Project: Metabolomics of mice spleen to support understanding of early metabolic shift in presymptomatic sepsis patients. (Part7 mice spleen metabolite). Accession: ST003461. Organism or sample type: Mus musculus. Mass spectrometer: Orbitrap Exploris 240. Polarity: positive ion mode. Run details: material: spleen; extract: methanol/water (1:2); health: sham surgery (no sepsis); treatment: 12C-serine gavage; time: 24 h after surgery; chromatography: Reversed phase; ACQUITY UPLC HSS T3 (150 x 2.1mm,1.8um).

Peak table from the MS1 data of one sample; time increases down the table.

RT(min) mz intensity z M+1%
6.67 213.160 2.8e6 - -
6.67 308.160 2.6e6 - -
6.67 225.121 2.2e6 - -
6.67 631.845 2.2e6 - -
6.67 631.594 1.6e6 2 87
6.67 906.972 1.4e6 2 120
6.67 841.789 1.3e6 3 135
6.67 382.245 1.2e6 - -
6.67 486.292 1.1e6 - -
6.67 612.311 1.1e6 3 72
6.67 575.778 9.4e5 - -
6.67 632.346 8.0e5 - -
6.67 622.958 7.8e5 - -
6.67 899.517 7.6e5 - -
6.67 171.113 6.7e5 - -
6.67 968.181 6.0e5 - -
6.67 723.134 5.7e5 - -
6.67 67.221 5.5e5 - -
6.67 67.258 5.3e5 - -
6.67 771.016 5.2e5 - -
6.67 887.674 5.1e5 - -
6.67 680.120 4.6e5 - -
6.67 443.250 4.5e5 - -
6.67 397.185 4.3e5 - -
6.67 914.187 4.1e5 3 105
6.67 968.517 3.9e5 - -
6.68 918.473 2.9e6 3 133
6.68 651.345 2.2e6 - -
6.68 689.859 2.2e6 - -
6.68 290.150 1.5e6 - -
6.68 720.146 1.3e6 2 57
6.68 566.276 1.3e6 - -
6.68 651.145 1.3e6 - -
6.68 651.746 1.2e6 - -
6.68 719.898 8.3e5 2 128
6.68 651.946 8.0e5 - -
6.68 885.948 6.6e5 2 77
6.68 602.832 6.4e5 - -
6.68 466.271 5.4e5 - -
6.68 723.860 4.6e5 - -
6.68 827.659 4.2e5 - -
6.68 613.006 3.3e5 - -
6.69 435.260 2.8e6 - -
6.69 267.134 2.4e6 - -
6.69 651.546 1.8e6 - -
6.69 590.969 1.6e6 3 131
6.69 160.076 1.5e6 - -
6.69 185.128 1.4e6 - -
6.69 267.168 1.3e6 - -
6.69 710.906 1.3e6 2 86
6.69 157.133 1.2e6 - -
6.69 819.676 8.5e5 - -
6.69 474.273 6.2e5 - -
6.70 480.251 2.0e6 2 58
6.70 241.094 1.6e6 - -
6.70 332.218 1.5e6 - -
6.70 592.064 1.1e6 - -
6.70 788.749 1.0e6 3 117
6.70 591.813 9.4e5 2 82
6.70 289.116 7.0e5 - -
6.70 750.373 6.7e5 2 80
6.70 366.202 6.5e5 - -
6.70 776.408 4.5e5 - -
6.70 354.200 4.4e5 - -
6.70 626.362 4.0e5 - -
6.70 654.838 3.3e5 - -
6.70 582.559 3.1e5 - -
6.71 749.159 1.1e6 2 55
6.71 664.106 1.0e6 2 56
6.71 419.209 9.0e5 2 38
6.71 336.138 8.7e5 - -
6.71 412.210 8.7e5 - -
6.71 748.907 7.2e5 2 138
6.71 885.139 4.5e5 - -
6.71 554.811 4.5e5 2 50
6.71 768.759 4.3e5 - -
6.71 267.180 3.8e5 - -
6.73 257.150 2.9e6 - -
6.73 628.664 2.4e6 3 117
6.73 275.160 2.3e6 - -
6.73 520.333 2.3e6 1 24
6.73 237.123 1.4e6 - -
6.73 817.183 1.0e6 1 59
6.73 259.105 7.3e5 - -
6.73 527.314 7.1e5 - -
6.73 800.176 6.4e5 - -
6.73 309.181 5.4e5 - -
6.73 285.121 3.6e5 - -
6.73 229.155 3.3e5 - -
6.73 601.353 3.3e5 - -
6.73 73.065 3.1e5 - -
6.74 407.265 1.9e6 1 22
6.74 817.685 1.7e6 - -
6.74 582.786 1.7e6 2 57
6.74 817.434 1.7e6 2 80
6.74 318.181 1.4e6 - -
6.74 400.184 1.3e6 1 19
6.74 654.149 1.0e6 - -
6.74 654.348 9.8e5 - -
6.74 357.214 5.5e5 - -
6.74 653.948 5.4e5 - -
6.74 654.550 5.1e5 - -
6.74 713.422 4.6e5 - -
6.74 551.320 4.6e5 - -
6.74 473.279 4.3e5 - -
6.74 186.149 4.3e5 - -
6.74 613.032 4.1e5 - -
6.74 779.331 4.1e5 - -
6.74 779.206 3.3e5 - -
6.74 784.078 3.1e5 3 132
6.75 490.246 1.9e6 2 57
6.75 649.380 1.7e6 2 77
6.75 283.126 1.0e6 - -
6.75 492.318 7.7e5 1 40
6.75 206.154 4.5e5 - -
6.75 788.336 3.2e5 - -
6.76 251.139 3.1e6 1 14
6.76 243.170 1.9e6 - -
6.76 273.121 8.4e5 - -
6.76 132.102 5.8e5 - -
6.76 340.259 5.0e5 - -
6.76 788.086 4.1e5 - -
6.76 781.421 3.8e5 - -
6.76 781.671 3.2e5 - -
6.76 302.149 3.1e5 - -
6.76 123.117 3.1e5 - -
6.76 164.074 3.0e5 - -
6.76 474.942 2.9e5 3 109
6.77 485.308 3.0e6 2 50
6.77 401.276 2.2e6 1 19
6.77 490.290 1.1e6 2 55
6.77 180.102 9.6e5 - -
6.77 331.650 8.3e5 2 46
6.77 193.143 7.2e5 - -
6.77 301.152 7.2e5 - -
6.77 423.258 6.4e5 - -
6.77 633.336 5.2e5 3 92
6.77 662.294 4.6e5 - -
6.77 310.150 3.6e5 - -
6.77 158.081 3.5e5 - -
6.77 787.961 3.2e5 - -
6.77 233.102 3.1e5 - -
6.77 117.091 3.0e5 - -
6.78 605.406 2.6e6 2 65
6.78 564.359 1.7e6 1 27
6.78 528.790 1.3e6 2 58
6.78 309.144 7.7e5 - -
6.78 291.134 7.1e5 - -
6.78 275.113 6.1e5 - -
6.78 403.940 6.0e5 - -
6.78 319.107 5.8e5 - -
6.78 215.125 4.1e5 - -
6.78 362.209 3.9e5 - -
6.78 315.105 3.8e5 - -
6.79 333.156 1.1e6 - -
6.79 355.138 1.0e6 - -
6.79 444.277 8.8e5 2 50
6.79 413.276 6.9e5 - -
6.79 812.950 5.9e5 2 68
6.79 414.740 5.8e5 - -
6.79 650.562 4.9e5 - -
6.79 435.258 4.6e5 - -
6.79 650.762 4.5e5 - -
6.79 595.849 3.9e5 2 61
6.79 812.700 3.8e5 2 153
6.79 546.646 3.7e5 3 80
6.79 872.078 3.4e5 - -
6.80 572.814 2.4e6 2 62
6.80 527.753 1.2e6 2 55
6.80 347.171 6.8e5 - -
6.80 394.234 4.8e5 - -
6.80 484.299 3.8e5 - -
6.80 763.319 3.2e5 - -
6.81 352.221 1.6e6 - -
6.81 295.129 1.1e6 - -
6.81 387.297 1.0e6 - -
6.81 213.160 5.3e5 - -
6.81 817.041 3.0e5 - -
6.83 415.303 1.9e6 - -
6.83 679.875 1.1e6 2 79
6.83 660.602 9.7e5 - -
6.83 795.918 7.4e5 2 76
6.83 660.350 6.3e5 2 123
6.83 817.472 6.0e5 - -
6.83 712.717 5.5e5 3 127
6.83 817.327 5.4e5 - -
6.83 880.466 4.9e5 - -
6.83 772.399 4.4e5 - -
6.83 772.199 4.1e5 - -
6.83 772.598 3.9e5 - -
6.83 880.799 3.7e5 - -
6.83 953.214 3.6e5 - -
6.83 661.103 3.2e5 - -
6.83 340.163 3.1e5 - -
6.83 953.549 3.0e5 - -
6.83 817.614 2.9e5 - -
6.84 608.383 1.2e6 1 26
6.84 316.223 1.1e6 - -
6.84 595.641 1.0e6 3 83
6.84 573.283 7.8e5 - -
